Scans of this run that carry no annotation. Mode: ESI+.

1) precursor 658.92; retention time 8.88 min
233.90 / 214 | 570.88 / 278 | 577.99 / 341 | 598.95 / 456 | 601.88 / 250 | 602.90 / 218 | 618.85 / 226 | 654.96 / 246 | 658.92 / 1000 | 658.97 / 444

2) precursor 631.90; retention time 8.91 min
247.93 / 629 | 265.92 / 447 | 283.92 / 388 | 292.93 / 424 | 562.89 / 394 | 563.90 / 400 | 572.92 / 435 | 628.74 / 353 | 629.73 / 506 | 631.89 / 1000

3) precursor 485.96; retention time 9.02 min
189.90 / 79 | 243.89 / 140 | 322.88 / 91 | 347.93 / 77 | 373.92 / 790 | 374.93 / 194 | 389.99 / 86 | 400.91 / 77 | 449.89 / 77 | 485.96 / 1000

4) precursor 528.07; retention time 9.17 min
104.99 / 99 | 205.34 / 104 | 256.06 / 180 | 270.06 / 149 | 283.03 / 1000 | 284.03 / 371 | 297.04 / 217 | 311.04 / 240 | 312.05 / 114 | 526.08 / 325

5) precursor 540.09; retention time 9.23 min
109.49 / 78 | 256.05 / 643 | 257.05 / 119 | 283.03 / 262 | 284.06 / 244 | 285.03 / 72 | 285.06 / 103 | 311.04 / 413 | 312.04 / 174 | 540.09 / 1000

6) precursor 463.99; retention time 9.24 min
85.39 / 814 | 107.01 / 743 | 117.33 / 757 | 126.85 / 743 | 132.98 / 757 | 148.97 / 915 | 221.93 / 743 | 328.93 / 757 | 461.92 / 771 | 461.97 / 1000

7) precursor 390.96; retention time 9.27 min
74.51 / 542 | 95.52 / 459 | 122.00 / 395 | 148.90 / 1000 | 171.16 / 459 | 184.93 / 431 | 321.94 / 395 | 334.90 / 504 | 354.95 / 459 | 388.94 / 550

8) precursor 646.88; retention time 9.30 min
262.91 / 215 | 277.02 / 169 | 286.94 / 166 | 518.07 / 252 | 586.90 / 243 | 644.01 / 203 | 644.85 / 237 | 644.92 / 222 | 644.96 / 246 | 646.88 / 1000

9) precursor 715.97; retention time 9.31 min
77.21 / 155 | 183.92 / 1000 | 262.04 / 182 | 300.04 / 286 | 339.01 / 160 | 351.01 / 155 | 516.05 / 153 | 654.93 / 135 | 711.92 / 129 | 715.93 / 146

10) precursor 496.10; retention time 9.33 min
158.83 / 229 | 170.96 / 195 | 212.06 / 606 | 226.76 / 212 | 230.06 / 586 | 240.07 / 424 | 283.03 / 209 | 311.04 / 1000 | 493.86 / 324 | 495.91 / 222

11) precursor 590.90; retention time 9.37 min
210.89 / 44 | 212.90 / 75 | 268.92 / 40 | 308.95 / 42 | 418.90 / 39 | 478.87 / 150 | 480.88 / 85 | 532.94 / 123 | 533.96 / 40 | 590.90 / 1000

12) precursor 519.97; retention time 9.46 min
190.95 / 441 | 208.94 / 226 | 236.92 / 254 | 249.94 / 1000 | 277.91 / 229 | 278.91 / 356 | 295.91 / 353 | 516.96 / 229 | 516.99 / 192 | 517.91 / 203

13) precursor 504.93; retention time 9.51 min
109.02 / 254 | 124.92 / 244 | 282.88 / 278 | 348.97 / 259 | 389.98 / 507 | 392.90 / 571 | 501.98 / 493 | 502.89 / 268 | 503.00 / 273 | 504.93 / 1000

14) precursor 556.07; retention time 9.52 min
121.98 / 53 | 242.05 / 45 | 283.03 / 592 | 284.03 / 179 | 311.04 / 1000 | 312.04 / 215 | 313.05 / 99 | 556.07 / 165

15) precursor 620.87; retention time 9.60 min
115.97 / 480 | 134.97 / 464 | 171.95 / 432 | 224.89 / 720 | 302.98 / 480 | 335.91 / 496 | 482.97 / 440 | 605.37 / 448 | 620.88 / 1000 | 620.93 / 632

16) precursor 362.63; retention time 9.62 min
158.83 / 1000 | 183.93 / 279 | 226.77 / 313 | 226.79 / 246 | 267.22 / 240 | 305.99 / 274 | 359.96 / 257 | 360.93 / 251 | 360.98 / 402 | 362.91 / 313

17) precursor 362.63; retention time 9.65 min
51.75 / 301 | 158.83 / 1000 | 183.92 / 312 | 226.76 / 269 | 242.21 / 317 | 360.94 / 398 | 360.97 / 306 | 362.87 / 403 | 362.88 / 290 | 362.96 / 371

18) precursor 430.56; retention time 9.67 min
134.15 / 395 | 158.84 / 1000 | 192.93 / 437 | 226.77 / 731 | 311.03 / 504 | 324.26 / 437 | 363.91 / 420 | 372.94 / 353 | 375.01 / 344 | 430.91 / 613

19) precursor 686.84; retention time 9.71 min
77.88 / 168 | 518.94 / 216 | 595.86 / 230 | 682.93 / 189 | 684.07 / 161 | 684.88 / 333 | 684.95 / 182 | 686.83 / 1000 | 686.89 / 470 | 686.95 / 345

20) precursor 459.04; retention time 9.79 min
84.44 / 192 | 152.93 / 139 | 274.94 / 167 | 287.89 / 139 | 304.99 / 164 | 456.91 / 259 | 457.02 / 183 | 458.86 / 148 | 458.98 / 221 | 459.04 / 1000

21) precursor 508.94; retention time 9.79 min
158.84 / 149 | 193.93 / 129 | 256.05 / 117 | 283.03 / 281 | 396.91 / 324 | 397.91 / 122 | 468.94 / 149 | 506.85 / 191 | 506.92 / 137 | 508.94 / 1000

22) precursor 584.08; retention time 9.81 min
226.76 / 212 | 256.05 / 499 | 283.03 / 169 | 284.06 / 180 | 300.05 / 145 | 577.95 / 185 | 580.96 / 156 | 582.06 / 158 | 583.99 / 223 | 584.08 / 1000

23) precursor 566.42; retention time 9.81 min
70.58 / 152 | 158.83 / 531 | 172.99 / 158 | 226.76 / 1000 | 266.90 / 161 | 333.96 / 173 | 532.92 / 167 | 562.91 / 220 | 562.98 / 158 | 564.89 / 411

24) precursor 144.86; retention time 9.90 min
47.81 / 696 | 72.37 / 533 | 103.88 / 554 | 105.87 / 728 | 121.53 / 478 | 121.87 / 750 | 123.86 / 826 | 130.96 / 967 | 131.86 / 1000 | 133.86 / 859

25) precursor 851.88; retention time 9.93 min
121.99 / 221 | 183.92 / 527 | 183.94 / 217 | 362.62 / 302 | 781.92 / 302 | 783.95 / 1000 | 784.95 / 384 | 785.95 / 225 | 790.80 / 217 | 847.91 / 372

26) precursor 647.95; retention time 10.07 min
189.97 / 357 | 285.91 / 1000 | 286.91 / 412 | 303.91 / 325 | 321.90 / 388 | 433.93 / 329 | 644.94 / 776 | 644.96 / 388 | 645.94 / 600 | 647.95 / 373

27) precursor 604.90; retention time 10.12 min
170.99 / 639 | 199.01 / 713 | 226.78 / 769 | 601.00 / 954 | 601.04 / 750 | 601.11 / 1000 | 602.93 / 806 | 603.05 / 843 | 604.96 / 741 | 605.05 / 621

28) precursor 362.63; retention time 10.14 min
158.86 / 1000 | 226.80 / 348 | 292.99 / 216 | 302.96 / 220 | 344.99 / 228 | 360.97 / 336 | 361.04 / 888 | 362.93 / 268 | 362.99 / 396 | 363.02 / 324

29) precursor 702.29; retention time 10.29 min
158.85 / 170 | 226.78 / 1000 | 339.04 / 266 | 362.66 / 591 | 563.12 / 248 | 564.12 / 206 | 699.90 / 176 | 699.99 / 191 | 700.24 / 173 | 701.97 / 161

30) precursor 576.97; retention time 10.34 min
52.77 / 100 | 65.90 / 99 | 258.83 / 100 | 294.95 / 94 | 347.93 / 102 | 473.04 / 99 | 574.90 / 102 | 574.97 / 160 | 576.90 / 104 | 576.97 / 1000

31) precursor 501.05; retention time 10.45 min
121.80 / 140 | 122.94 / 137 | 158.83 / 393 | 174.97 / 142 | 226.77 / 828 | 364.85 / 145 | 499.04 / 353 | 500.93 / 302 | 500.98 / 236 | 501.05 / 1000

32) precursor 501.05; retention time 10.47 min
80.13 / 123 | 134.89 / 126 | 158.83 / 728 | 226.77 / 360 | 331.01 / 149 | 416.06 / 121 | 499.03 / 235 | 500.94 / 191 | 501.00 / 200 | 501.05 / 1000

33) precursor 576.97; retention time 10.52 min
126.98 / 216 | 207.01 / 340 | 270.97 / 294 | 304.95 / 239 | 462.92 / 305 | 574.95 / 1000 | 575.02 / 282 | 576.91 / 236 | 576.97 / 750 | 577.07 / 239

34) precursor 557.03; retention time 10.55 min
226.77 / 396 | 308.91 / 273 | 311.03 / 326 | 429.02 / 1000 | 448.91 / 308 | 554.00 / 335 | 555.01 / 392 | 556.91 / 286 | 556.97 / 300 | 557.03 / 947

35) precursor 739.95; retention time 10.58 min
163.87 / 485 | 183.92 / 1000 | 226.77 / 409 | 292.93 / 293 | 574.95 / 758 | 575.95 / 344 | 669.95 / 631 | 737.86 / 414 | 739.94 / 545 | 740.01 / 354

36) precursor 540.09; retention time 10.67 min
178.96 / 378 | 256.05 / 804 | 265.06 / 343 | 282.04 / 1000 | 283.05 / 308 | 300.05 / 315 | 311.03 / 545 | 350.88 / 371 | 366.88 / 322 | 540.08 / 657

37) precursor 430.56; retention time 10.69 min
158.83 / 535 | 166.30 / 184 | 204.95 / 176 | 218.96 / 171 | 226.76 / 1000 | 366.73 / 212 | 428.86 / 196 | 428.96 / 269 | 429.01 / 233 | 430.49 / 188

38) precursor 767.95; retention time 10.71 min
71.24 / 44 | 123.07 / 44 | 183.92 / 1000 | 184.92 / 77 | 207.82 / 60 | 226.76 / 58 | 362.62 / 58 | 430.56 / 102 | 767.95 / 117 | 768.11 / 54

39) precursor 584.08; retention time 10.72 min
202.12 / 115 | 258.04 / 126 | 283.03 / 630 | 284.03 / 143 | 311.04 / 1000 | 312.04 / 374 | 584.02 / 274 | 584.09 / 117 | 584.14 / 122 | 584.41 / 115

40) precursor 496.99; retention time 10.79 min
86.27 / 179 | 90.90 / 246 | 114.49 / 198 | 158.83 / 1000 | 165.99 / 218 | 226.76 / 837 | 248.97 / 187 | 494.93 / 218 | 496.92 / 182 | 496.95 / 242

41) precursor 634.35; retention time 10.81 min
74.06 / 71 | 118.99 / 63 | 136.94 / 63 | 158.83 / 116 | 226.76 / 1000 | 227.77 / 133 | 362.62 / 156 | 541.03 / 61 | 633.98 / 84 | 634.06 / 71

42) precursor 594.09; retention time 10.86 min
48.71 / 328 | 58.57 / 316 | 283.03 / 751 | 313.02 / 322 | 338.06 / 689 | 590.94 / 407 | 590.96 / 390 | 590.98 / 491 | 592.03 / 378 | 594.09 / 1000

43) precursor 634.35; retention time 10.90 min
126.75 / 75 | 158.83 / 265 | 177.68 / 76 | 226.76 / 1000 | 294.70 / 134 | 362.63 / 137 | 631.00 / 155 | 631.05 / 97 | 632.03 / 92 | 633.99 / 96

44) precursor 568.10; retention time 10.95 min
158.83 / 218 | 226.76 / 939 | 240.07 / 133 | 283.03 / 295 | 284.06 / 546 | 285.07 / 101 | 311.04 / 288 | 312.07 / 224 | 564.90 / 141 | 568.10 / 1000

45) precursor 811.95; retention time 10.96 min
183.92 / 502 | 226.76 / 596 | 254.99 / 408 | 278.86 / 784 | 296.85 / 920 | 335.88 / 502 | 352.87 / 1000 | 809.04 / 366 | 809.09 / 498 | 811.95 / 512

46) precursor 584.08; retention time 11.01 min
91.13 / 87 | 158.83 / 85 | 242.30 / 79 | 242.72 / 111 | 283.03 / 362 | 284.03 / 197 | 311.04 / 1000 | 312.04 / 93 | 584.03 / 111 | 584.08 / 171

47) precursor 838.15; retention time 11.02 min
183.92 / 251 | 226.76 / 708 | 360.88 / 210 | 362.62 / 546 | 430.56 / 1000 | 476.85 / 189 | 566.42 / 409 | 765.84 / 234 | 766.85 / 364 | 772.95 / 216

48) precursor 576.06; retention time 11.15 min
107.00 / 484 | 144.98 / 1000 | 274.03 / 929 | 275.03 / 611 | 284.06 / 698 | 292.03 / 437 | 489.03 / 437 | 573.03 / 913 | 574.01 / 548 | 575.96 / 683

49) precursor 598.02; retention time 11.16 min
226.77 / 47 | 247.03 / 41 | 338.06 / 46 | 442.98 / 35 | 512.12 / 38 | 573.20 / 35 | 594.89 / 33 | 595.98 / 32 | 598.02 / 1000 | 598.41 / 33

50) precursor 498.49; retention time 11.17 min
90.90 / 159 | 94.86 / 190 | 158.83 / 645 | 160.85 / 156 | 212.92 / 153 | 226.77 / 1000 | 317.96 / 138 | 349.92 / 153 | 467.90 / 135 | 494.91 / 159

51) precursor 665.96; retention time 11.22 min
128.43 / 138 | 510.38 / 138 | 596.00 / 146 | 598.02 / 1000 | 599.03 / 551 | 600.03 / 141 | 662.95 / 298 | 663.01 / 204 | 663.89 / 168 | 663.94 / 157

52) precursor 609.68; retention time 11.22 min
118.92 / 560 | 187.00 / 548 | 226.76 / 643 | 270.75 / 571 | 283.03 / 940 | 354.78 / 1000 | 355.77 / 571 | 368.57 / 702 | 543.13 / 714 | 606.81 / 607

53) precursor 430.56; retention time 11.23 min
66.89 / 173 | 90.91 / 202 | 108.98 / 222 | 142.08 / 173 | 158.83 / 1000 | 226.77 / 298 | 248.98 / 202 | 269.44 / 206 | 428.93 / 190 | 430.90 / 319

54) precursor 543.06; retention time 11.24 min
84.28 / 260 | 134.90 / 303 | 226.77 / 361 | 270.77 / 231 | 519.10 / 264 | 540.08 / 303 | 541.05 / 803 | 541.14 / 245 | 542.92 / 591 | 543.06 / 1000

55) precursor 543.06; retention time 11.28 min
194.98 / 81 | 234.94 / 81 | 262.91 / 81 | 311.04 / 103 | 332.88 / 96 | 539.90 / 83 | 540.08 / 129 | 541.05 / 222 | 542.98 / 192 | 543.06 / 1000

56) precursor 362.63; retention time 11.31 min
90.90 / 367 | 158.83 / 1000 | 226.76 / 277 | 292.89 / 193 | 336.33 / 212 | 360.85 / 189 | 360.93 / 436 | 360.97 / 314 | 362.86 / 261 | 362.89 / 193

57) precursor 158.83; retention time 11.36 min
87.76 / 279 | 88.97 / 450 | 115.96 / 297 | 125.23 / 162 | 143.96 / 1000

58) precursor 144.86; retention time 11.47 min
61.45 / 220 | 80.95 / 268 | 103.87 / 1000 | 105.87 / 280 | 116.96 / 232 | 119.28 / 292 | 121.87 / 494 | 130.95 / 232 | 131.85 / 560 | 133.85 / 423

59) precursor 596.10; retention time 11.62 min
177.02 / 231 | 233.05 / 173 | 283.03 / 254 | 311.04 / 495 | 312.06 / 440 | 330.06 / 189 | 346.89 / 218 | 592.35 / 199 | 592.90 / 339 | 596.10 / 1000

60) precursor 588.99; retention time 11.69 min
135.00 / 179 | 292.02 / 188 | 298.06 / 334 | 313.04 / 167 | 342.67 / 173 | 384.16 / 188 | 586.95 / 173 | 587.02 / 296 | 588.91 / 258 | 588.99 / 1000

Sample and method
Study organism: Bryozoans and Tunicates
Mass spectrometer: maXis
Preparation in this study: Extracted with ethyl acetate and methanol; UPLC-MS/MS on a Bruker maXis qTOF.
Study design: Benthic interaction samples (mostly bryozoans and tunicates) were collected from ARMS plates in Moorea.
Sample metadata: extract: ethyl acetate and methanol; setting: ARMS plates, Moorea, Pacific Ocean; method: UPLC-MS/MS qTOF maXis
Dataset: Moorea Interactions 2014 UPLC-MS/MS qTOF Maxis
